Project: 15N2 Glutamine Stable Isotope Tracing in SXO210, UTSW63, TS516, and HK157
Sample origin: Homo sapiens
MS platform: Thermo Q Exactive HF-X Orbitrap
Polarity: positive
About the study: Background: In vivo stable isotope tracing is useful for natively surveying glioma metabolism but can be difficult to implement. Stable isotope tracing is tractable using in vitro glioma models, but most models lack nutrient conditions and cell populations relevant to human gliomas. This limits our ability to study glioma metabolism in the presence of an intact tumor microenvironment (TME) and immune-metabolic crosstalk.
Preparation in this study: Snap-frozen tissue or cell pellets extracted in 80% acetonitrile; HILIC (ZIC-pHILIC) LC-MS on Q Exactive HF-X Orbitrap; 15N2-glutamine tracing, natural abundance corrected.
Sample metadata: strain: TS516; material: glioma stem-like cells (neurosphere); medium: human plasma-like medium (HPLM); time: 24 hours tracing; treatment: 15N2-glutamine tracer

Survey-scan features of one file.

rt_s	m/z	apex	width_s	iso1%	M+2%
740	456.816	2.9e4	35	-	-
740	160.096	2.8e4	29	-	-
745	118.088	2.8e4	8	-	-
746	136.061	1.6e5	26	-	-
747	390.981	3.3e4	104	-	-
749	273.202	2.8e4	53	-	-
750	90.074	4.4e4	21	-	-
750	412.887	3.0e4	12	-	-
752	432.886	3.1e4	29	-	-
754	139.061	3.3e4	15	-	-
756	149.070	3.3e4	22	-	-
756	84.063	3.2e4	28	-	-
756	360.863	3.0e4	25	-	-
757	246.180	2.9e5	22	10	-
757	222.984	3.1e4	42	-	-
757	371.996	3.0e4	15	-	-
757	454.876	2.8e4	30	-	-
758	176.875	4.0e4	25	-	-
758	652.839	3.1e4	18	-	-
760	122.078	7.2e4	15	-	-
760	418.891	3.0e4	15	-	-
760	388.991	2.8e4	23	-	-
762	156.990	3.0e4	32	-	-
763	90.074	4.2e4	18	-	-
763	558.787	3.0e4	68	-	-
764	269.098	2.9e4	39	-	-
765	104.107	4.8e4	11	-	-
766	224.062	3.1e4	29	-	-
767	397.987	3.8e4	12	-	-
767	383.010	3.8e4	8	-	-
767	195.041	3.1e4	6	-	-
767	228.195	2.9e4	46	-	-
769	464.003	1.1e5	10	-	-
769	122.106	7.6e4	25	-	-
769	406.054	4.1e4	12	-	-
769	419.969	4.1e4	13	-	-
769	180.086	4.0e4	28	-	-
770	345.055	2.8e5	9	13	-
770	323.073	2.5e5	10	-	-
770	382.013	2.4e5	10	-	-
770	91.054	2.0e5	76	-	-
770	194.044	1.3e5	10	-	-
770	130.049	1.1e5	14	-	-
770	214.090	6.6e4	23	-	-
770	158.012	4.4e4	21	-	-
770	339.969	3.4e4	42	-	-
770	157.097	3.3e4	14	-	-
770	449.112	3.0e4	47	-	-
771	366.039	3.0e5	10	9	-
771	304.065	1.8e5	8	-	-
771	132.076	1.8e5	15	-	-
771	388.021	1.3e5	9	-	-
771	212.054	1.0e5	10	-	-
771	276.070	1.0e5	12	-	-
771	315.078	9.8e4	13	-	-
771	403.995	9.8e4	12	-	-
771	248.034	9.2e4	19	-	-
771	361.028	9.1e4	9	-	-
771	119.089	8.5e4	78	-	-
771	129.102	8.0e4	21	-	-
771	258.060	7.7e4	10	-	-
771	367.036	5.4e4	8	-	-
771	286.055	5.2e4	6	-	-
771	479.977	4.6e4	9	-	-
771	388.991	4.6e4	7	-	-
771	597.945	4.0e4	9	-	-
771	199.998	3.9e4	15	-	-
771	496.867	3.7e4	9	-	-
771	523.941	3.5e4	12	-	-
771	441.950	3.2e4	6	-	-
771	240.093	3.2e4	42	-	-
771	166.086	3.0e4	22	-	-
772	136.021	1.2e5	118	-	-
772	425.976	5.4e4	12	-	-
772	232.060	4.6e4	7	-	-
772	147.079	4.6e4	16	-	-
772	310.200	4.5e4	48	-	-
772	485.985	4.1e4	12	-	-
772	85.041	3.5e4	14	-	-
772	501.959	3.2e4	10	-	-
772	346.046	3.0e4	14	-	-
773	250.050	4.9e5	54	9	7
773	167.996	6.2e4	18	-	-
773	581.972	5.1e4	9	-	-
774	104.070	5.1e5	122	-	-
774	213.097	1.1e5	23	-	-
774	224.833	7.4e4	14	-	-
774	285.068	7.2e4	28	-	-
774	385.027	6.0e4	22	-	-
774	118.068	4.6e4	43	-	-
774	207.158	4.2e4	14	-	-
774	352.970	3.2e4	35	-	-
774	265.007	3.1e4	35	-	-
774	153.981	3.1e4	25	-	-
776	140.985	2.2e5	29	-	-
776	191.076	1.2e5	22	-	-
776	124.039	6.8e4	84	-	-
776	207.050	5.4e4	19	-	-
776	502.996	3.9e4	12	-	-
776	124.085	3.6e4	35	-	-
776	518.971	3.4e4	11	-	-
777	162.034	4.2e5	44	-	-
777	172.975	5.7e4	56	-	-
777	363.045	5.5e4	19	-	-
777	270.953	5.2e4	35	-	-
777	318.933	3.1e4	9	-	-
777	112.112	2.9e4	16	-	-
778	292.935	4.3e4	26	-	-
778	112.075	3.8e4	48	-	-
779	254.979	8.7e4	28	-	-
779	122.057	5.6e4	20	-	-
779	169.094	5.3e4	21	-	-
779	297.081	4.9e4	8	-	-
779	147.080	3.8e4	14	-	-
779	147.108	3.3e4	13	-	-
779	481.014	3.1e4	9	-	-
780	126.970	2.6e5	39	-	-
780	202.068	2.9e4	18	-	-
781	250.024	1.4e5	40	-	-
781	139.111	5.3e4	22	-	-
781	232.997	3.5e4	36	-	-
781	130.061	3.2e4	21	-	-
781	222.999	3.2e4	13	-	-
781	188.908	3.1e4	23	-	-
781	147.146	3.0e4	9	-	-
781	390.980	2.9e4	12	-	-
784	162.034	4.4e5	7	-	-
784	189.073	1.3e5	218	-	-
784	119.081	6.1e4	18	-	-
784	327.078	4.3e4	8	-	-
784	132.084	3.2e4	46	-	-
784	159.112	2.9e4	29	-	-
785	276.961	6.8e4	20	-	-
785	148.108	3.1e4	37	-	-
785	194.997	3.0e4	20	-	-
786	137.070	4.6e5	13	-	-
790	383.216	3.5e4	35	-	-
790	142.086	2.9e4	9	-	-
791	219.026	3.8e4	7	-	-
791	194.102	3.2e4	40	-	-
792	81.070	1.9e5	280	-	-
792	372.099	6.0e4	28	-	-
792	224.833	5.6e4	6	-	-
792	316.954	3.0e4	15	-	-
792	382.875	2.8e4	36	-	-
793	137.070	5.2e5	7	7	-
793	145.097	4.7e4	21	-	-
793	145.007	4.4e4	13	-	-
793	365.206	3.1e4	26	-	-
793	395.943	2.9e4	12	-	-
794	128.070	6.8e4	44	-	-
794	405.198	4.9e4	84	-	-
794	294.876	3.3e4	23	-	-
794	220.925	3.2e4	7	-	-
794	352.936	2.9e4	27	-	-
794	455.813	2.9e4	11	-	-
797	357.925	5.4e4	83	-	-
797	122.057	3.5e4	14	-	-
798	157.097	3.2e4	8	-	-
798	200.967	2.9e4	11	-	-
798	393.907	2.9e4	7	-	-
799	334.959	8.4e4	48	-	-
799	278.902	3.3e4	33	-	-
799	337.933	2.9e4	12	-	-
800	175.114	9.9e4	7	-	-
800	95.085	8.2e4	83	-	-
800	375.901	6.9e4	95	-	-
800	90.074	4.2e4	11	-	-
800	300.940	3.3e4	13	-	-
801	113.070	6.2e4	11	-	-
801	339.970	4.2e4	27	-	-
801	100.039	4.2e4	25	-	-
801	153.090	3.0e4	13	-	-
802	340.949	7.8e4	61	-	-
802	195.122	3.3e4	8	-	-
802	338.907	3.3e4	25	-	-
804	140.001	7.2e4	35	-	-
804	469.853	5.0e4	26	-	-
804	226.179	4.6e4	13	-	-
804	186.123	4.3e4	34	-	-
804	266.865	4.3e4	56	-	-
804	317.004	2.8e4	10	-	-
805	91.054	1.9e5	69	-	-
805	158.153	6.3e4	16	-	-
805	345.086	4.6e4	31	-	-
805	802.755	4.0e4	19	-	-
805	454.876	3.8e4	61	-	-
806	175.114	2.2e5	8	-	-
806	369.120	1.1e5	78	-	-
806	101.071	7.3e4	57	-	-
806	256.982	7.1e4	83	-	-
806	484.826	6.3e4	56	-	-
806	470.850	5.9e4	28	-	-
806	311.133	4.2e4	76	-	-
806	786.781	3.7e4	12	-	-
806	260.906	3.3e4	8	-	-
806	204.097	3.0e4	63	-	-
807	221.083	4.2e5	211	-	-
807	431.083	1.4e5	150	-	-
807	193.001	7.2e4	51	-	-
807	346.981	6.6e4	83	-	-
807	341.017	5.3e4	34	-	-
807	360.863	5.1e4	6	-	-
807	144.982	4.9e4	19	-	-
807	332.047	4.8e4	14	-	-
807	213.159	3.9e4	28	-	-
807	476.794	3.2e4	14	-	-
807	300.859	3.2e4	109	-	-
807	82.945	3.0e4	8	-	-
807	167.106	3.0e4	16	-	-
807	110.060	3.0e4	23	-	-
807	480.851	3.0e4	22	-	-
808	116.070	3.9e5	37	-	-
808	314.916	1.3e5	102	-	-
808	197.100	1.1e5	23	-	-
808	175.131	9.9e4	23	-	-
808	222.083	6.8e4	25	-	-
808	299.942	4.4e4	42	-	-
808	150.026	4.4e4	37	-	-
808	105.042	4.0e4	33	-	-
808	355.084	2.8e4	8	-	-
809	145.008	5.1e4	15	-	-
809	373.097	5.0e4	21	-	-
809	219.082	4.4e4	26	-	-
809	222.984	4.1e4	55	-	-
809	213.074	3.4e4	16	-	-
809	114.102	3.3e4	21	-	-
809	419.314	3.0e4	19	-	-
809	235.056	2.9e4	12	-	-
811	298.943	3.8e5	94	-	-
811	170.128	3.5e5	173	7	-
811	130.097	3.4e5	17	-	-
811	176.115	2.7e5	23	-	-
811	158.092	2.7e5	23	-	-
811	393.946	2.4e5	101	16	-
811	280.982	1.2e5	136	-	-
811	143.039	8.2e4	111	-	-
811	132.101	7.5e4	31	-	-
811	74.097	6.9e4	27	-	-
811	144.065	6.6e4	16	-	-
811	162.899	6.4e4	15	-	-
811	172.152	5.1e4	6	-	-
811	552.831	4.8e4	20	-	-
811	207.158	3.8e4	10	-	-
811	72.044	3.7e4	34	-	-
811	110.071	3.3e4	12	-	-
811	404.175	3.3e4	57	-	-
811	160.096	3.1e4	57	-	-
811	118.063	3.1e4	85	-	-
811	372.865	2.9e4	15	-	-
812	371.100	2.1e5	175	-	-
812	86.060	1.5e5	350	-	-
812	367.910	9.4e4	89	-	-
812	190.107	8.3e4	37	-	-
812	392.873	6.1e4	55	-	-
812	376.899	5.8e4	57	-	-
812	220.966	5.0e4	22	-	-
812	146.925	4.7e4	19	-	-
812	558.787	4.1e4	33	-	-
812	810.740	4.0e4	31	-	-
812	200.893	3.9e4	30	-	-
812	398.849	3.2e4	34	-	-
812	299.922	3.0e4	25	-	-
813	452.879	2.7e5	103	20	-
813	175.076	2.0e5	20	-	-
813	391.909	1.4e5	141	-	-
813	224.833	9.9e4	21	-	-
813	317.987	8.5e4	61	-	-
813	358.959	8.2e4	103	-	-
813	90.074	5.6e4	15	-	-
813	125.071	5.5e4	48	-	-
813	352.970	4.6e4	23	-	-
813	224.062	3.0e4	13	-	-
814	570.787	6.0e4	61	-	-
814	376.837	4.7e4	82	-	-
814	290.268	4.0e4	23	-	-
814	412.887	3.9e4	16	-	-
814	169.133	3.6e4	58	-	-
814	85.051	3.4e4	14	-	-
814	157.108	3.2e4	27	-	-
814	143.106	3.1e4	41	-	-
814	97.076	3.1e4	55	-	-
814	175.100	3.0e4	16	-	-
815	171.148	5.4e5	131	-	-
815	375.936	3.6e5	174	-	-
815	112.086	1.4e5	60	-	-
815	313.142	1.3e5	374	31	-
815	299.977	1.1e5	96	-	-
815	370.981	6.6e4	31	-	-
815	197.016	6.3e4	27	-	-
815	438.841	6.2e4	7	-	-
815	281.037	4.6e4	28	-	-
815	175.137	4.4e4	15	-	-
815	245.070	4.0e4	15	-	-
815	147.076	3.0e4	8	-	-
815	85.076	3.0e4	13	-	-
816	175.132	1.1e5	22	-	-
816	378.899	9.5e4	88	-	-
816	316.949	6.6e4	28	-	-
816	175.135	5.3e4	17	-	-
816	470.788	4.4e4	33	-	-
816	284.869	4.1e4	9	-	-
816	112.112	3.0e4	13	-	-
816	422.863	2.9e4	17	-	-
818	446.118	4.1e5	254	-	-
818	223.063	1.9e5	139	-	-
818	402.178	1.5e5	112	34	-
818	461.898	5.5e4	68	-	-
818	179.990	5.3e4	12	-	-
818	98.060	4.9e4	33	-	-
818	118.068	4.0e4	58	-	-
818	526.811	3.5e4	60	-	-
818	141.065	2.9e4	20	-	-
819	88.075	5.0e5	130	-	-
819	175.114	2.0e5	12	-	-
819	257.932	1.1e5	9	-	-
819	368.894	8.1e4	14	-	-
819	175.106	8.1e4	21	-	-
819	175.127	7.4e4	24	-	-
819	376.935	6.3e4	22	-	-
819	357.980	5.7e4	6	-	-
819	262.887	4.2e4	10	-	-
819	195.122	4.2e4	19	-	-
819	159.076	3.9e4	22	-	-
820	175.124	2.1e5	15	-	-
820	194.117	1.6e5	91	-	-
820	185.049	5.6e4	62	-	-
820	652.839	5.0e4	61	-	-
820	228.231	5.0e4	23	-	-
820	166.086	4.3e4	15	-	-
820	228.195	2.8e4	14	-	-
821	96.044	6.0e4	55	-	-
821	112.075	4.5e4	37	-	-
821	338.907	3.7e4	10	-	-
821	82.945	2.9e4	12	-	-
821	337.933	2.8e4	12	-	-
822	281.966	1.5e5	84	-	-
822	257.967	1.4e5	141	-	-
822	225.042	1.0e5	68	-	-
822	175.125	9.3e4	20	-	-
822	132.065	8.7e4	64	-	-
822	465.141	6.4e4	54	-	-
822	377.933	5.2e4	53	-	-
822	690.793	4.4e4	42	-	-
822	223.080	4.2e4	61	-	-
822	668.813	4.1e4	50	-	-
822	77.071	4.1e4	27	-	-
822	100.039	3.8e4	20	-	-
822	132.084	3.3e4	13	-	-
822	250.037	2.8e4	14	-	-
822	393.907	2.8e4	28	-	-
823	74.060	9.9e4	23	-	-
823	293.987	8.5e4	50	-	-
823	448.117	7.8e4	9	-	-
823	536.858	4.2e4	72	-	-
823	418.891	3.9e4	102	-	-
823	124.058	3.6e4	10	-	-
823	139.987	2.8e4	15	-	-
825	224.831	8.7e4	8	-	-
825	111.091	6.4e4	74	-	-
825	237.115	5.7e4	11	-	-
825	149.070	4.8e4	25	-	-
825	199.998	3.7e4	48	-	-
826	390.875	3.4e5	132	-	-
826	432.084	4.0e4	80	-	-
826	190.071	4.0e4	57	-	-
826	290.267	3.2e4	18	-	-
826	214.983	3.2e4	22	-	-
826	194.997	3.2e4	34	-	-
827	315.969	1.1e5	83	-	-
827	359.027	9.1e4	22	-	-
827	240.995	4.6e4	40	-	-
827	434.865	4.5e4	15	-	-
827	109.076	4.3e4	72	-	-
827	421.171	4.2e4	51	-	-
827	115.094	3.6e4	26	-	-
827	168.945	3.4e4	10	-	-
827	317.003	3.2e4	13	-	-
827	219.026	3.1e4	7	-	-
827	110.071	3.0e4	42	-	-
828	221.016	1.2e5	89	-	-
828	454.813	1.0e5	89	-	-
828	183.061	7.9e4	51	-	-
828	572.825	6.8e4	102	28	-
828	330.072	3.7e4	39	-	-
828	494.847	3.4e4	7	-	-
828	180.903	3.4e4	13	-	-
829	438.839	8.3e4	50	-	-
829	122.078	6.2e4	14	-	-
829	802.754	3.6e4	27	-	-
829	221.070	3.6e4	15	-	-
829	167.048	2.8e4	9	-	-
830	90.074	6.5e4	14	-	-
830	297.959	6.1e4	68	-	-
830	336.943	4.1e4	54	-	-
832	239.026	8.0e4	87	-	-
832	376.970	5.3e4	53	-	-
832	335.014	4.3e4	83	-	-
832	85.051	3.6e4	15	-	-
832	72.044	3.4e4	14	-	-
